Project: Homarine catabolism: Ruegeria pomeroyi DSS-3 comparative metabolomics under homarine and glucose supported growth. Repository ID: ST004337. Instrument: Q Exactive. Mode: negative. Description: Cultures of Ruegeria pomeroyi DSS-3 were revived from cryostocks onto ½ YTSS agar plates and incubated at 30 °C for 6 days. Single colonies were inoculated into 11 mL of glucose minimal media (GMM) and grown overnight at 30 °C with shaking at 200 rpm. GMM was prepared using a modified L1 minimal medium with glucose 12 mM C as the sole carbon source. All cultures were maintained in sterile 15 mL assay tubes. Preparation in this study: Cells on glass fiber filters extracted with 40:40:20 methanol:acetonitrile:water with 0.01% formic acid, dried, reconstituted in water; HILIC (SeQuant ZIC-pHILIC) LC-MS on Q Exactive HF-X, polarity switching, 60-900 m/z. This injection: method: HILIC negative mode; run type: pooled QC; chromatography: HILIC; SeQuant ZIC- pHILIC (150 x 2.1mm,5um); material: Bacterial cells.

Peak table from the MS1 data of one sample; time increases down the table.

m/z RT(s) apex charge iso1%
111.038 1456 8.5e4 - -
101.982 1456 8.4e4 - -
123.030 1457 2.8e5 - -
61.009 1457 1.0e5 - -
150.958 1457 6.8e4 - -
158.071 1458 5.1e4 - -
61.026 1460 9.8e4 - -
84.044 1460 8.8e4 - -
142.033 1460 5.7e4 - -
144.040 1460 5.6e4 - -
121.028 1461 1.8e5 - -
106.016 1462 1.4e5 - -
161.035 1462 9.4e4 - -
83.993 1462 8.9e4 - -
63.999 1462 7.9e4 - -
174.078 1462 7.2e4 - -
172.036 1462 6.6e4 - -
107.060 1462 6.5e4 - -
205.036 1462 6.4e4 - -
180.957 1462 5.8e4 - -
141.000 1462 5.1e4 - -
123.030 1463 2.3e5 - -
167.065 1463 1.1e5 - -
229.084 1463 6.8e4 - -
208.084 1463 5.4e4 - -
129.066 1463 4.9e4 - -
122.071 1464 6.9e4 - -
152.009 1464 5.8e4 - -
180.041 1465 3.5e5 - -
107.011 1465 8.5e4 - -
142.050 1465 7.7e4 - -
140.054 1465 5.2e4 - -
111.988 1465 4.6e4 - -
125.046 1466 6.1e4 - -
222.063 1466 5.2e4 - -
137.046 1466 3.6e5 - -
196.036 1466 1.0e5 - -
127.998 1466 6.4e4 - -
111.008 1468 8.1e4 - -
111.028 1468 7.4e4 - -
215.093 1469 5.3e4 - -
177.041 1470 3.5e5 - -
69.016 1470 3.1e5 - -
209.067 1470 2.5e5 - -
189.041 1470 2.2e5 - -
124.003 1470 1.7e5 - -
224.067 1470 1.0e5 - -
192.052 1470 8.5e4 - -
201.041 1470 8.2e4 - -
249.063 1470 8.0e4 - -
202.062 1470 7.6e4 - -
115.998 1470 7.4e4 - -
164.939 1470 6.6e4 - -
151.070 1470 5.9e4 - -
132.019 1471 3.0e5 - -
115.039 1471 2.1e5 - -
166.025 1471 2.0e5 - -
106.016 1471 1.2e5 - -
165.066 1471 9.4e4 - -
264.074 1471 8.3e4 - -
253.058 1471 7.4e4 - -
151.038 1471 6.9e4 - -
271.095 1471 5.2e4 - -
95.060 1472 9.5e4 - -
82.048 1472 6.9e4 - -
143.070 1472 6.6e4 - -
148.062 1472 5.9e4 - -
61.016 1473 1.3e5 - -
278.089 1473 7.4e4 - -
280.069 1473 4.2e4 - -
121.028 1474 1.2e5 - -
64.018 1474 8.5e4 - -
119.060 1474 8.3e4 - -
272.924 1474 6.5e4 - -
223.047 1474 6.2e4 - -
200.094 1474 5.7e4 - -
222.052 1475 7.8e4 - -
79.029 1476 2.6e5 - -
117.020 1476 1.7e5 - -
106.016 1476 1.2e5 - -
142.033 1476 8.3e4 - -
180.957 1476 8.0e4 - -
247.083 1476 7.9e4 - -
100.022 1477 1.0e5 - -
241.058 1477 6.6e4 - -
123.849 1477 5.4e4 - -
170.056 1478 3.1e5 - -
64.005 1478 9.1e4 - -
145.040 1478 8.6e4 - -
120.032 1478 8.1e4 - -
222.063 1478 7.9e4 - -
115.022 1478 7.5e4 - -
199.073 1478 4.8e4 - -
84.027 1479 3.3e5 - -
119.035 1479 1.3e5 - -
127.998 1479 1.0e5 - -
124.027 1479 8.6e4 - -
94.012 1479 6.8e4 - -
185.082 1479 5.7e4 - -
141.000 1479 5.6e4 - -
306.084 1479 4.8e4 - -
121.028 1480 1.4e5 - -
152.034 1481 7.2e4 - -
267.074 1482 7.7e4 - -
110.037 1482 7.7e4 - -
208.036 1482 7.2e4 - -
205.036 1482 7.1e4 - -
230.104 1483 1.1e5 - -
174.078 1483 8.5e4 - -
69.010 1483 6.8e4 - -
119.060 1483 5.8e4 - -
264.074 1484 6.2e4 - -
140.009 1484 6.1e4 - -
194.056 1485 2.9e5 - -
106.016 1485 1.5e5 - -
148.014 1485 1.2e5 - -
211.047 1485 7.8e4 - -
242.068 1485 7.3e4 - -
188.954 1485 7.1e4 - -
204.077 1485 6.4e4 - -
252.074 1485 6.4e4 - -
156.040 1486 3.5e5 - -
147.030 1486 3.1e5 - -
203.057 1486 3.0e5 - -
181.072 1486 1.9e5 - -
219.052 1486 1.3e5 - -
215.057 1486 1.2e5 - -
225.062 1486 1.1e5 - -
167.065 1486 9.2e4 - -
192.052 1486 8.3e4 - -
115.998 1486 7.7e4 - -
156.077 1486 7.1e4 - -
231.088 1486 6.9e4 - -
109.998 1486 6.4e4 - -
129.066 1486 6.3e4 - -
210.088 1486 5.0e4 - -
250.094 1487 1.1e5 - -
226.975 1487 9.7e4 - -
98.043 1487 8.6e4 - -
68.997 1487 7.4e4 - -
197.056 1487 6.9e4 - -
103.029 1487 6.8e4 - -
156.049 1487 6.1e4 - -
266.090 1487 5.6e4 - -
171.040 1488 1.9e5 - -
276.074 1488 7.7e4 - -
169.051 1488 6.3e4 - -
208.083 1488 5.7e4 - -
112.050 1489 1.9e5 - -
155.057 1489 7.7e4 - -
120.032 1490 6.6e4 - -
63.999 1491 7.8e4 - -
166.053 1491 6.5e4 - -
234.099 1492 7.9e4 - -
141.000 1492 7.2e4 - -
213.062 1492 6.5e4 - -
177.049 1492 5.0e4 - -
73.028 1493 2.5e5 - -
119.048 1493 6.7e4 - -
156.907 1493 6.0e4 - -
267.074 1494 8.0e4 - -
115.022 1494 7.3e4 - -
167.045 1495 3.6e5 - -
106.016 1495 1.5e5 - -
180.957 1495 8.7e4 - -
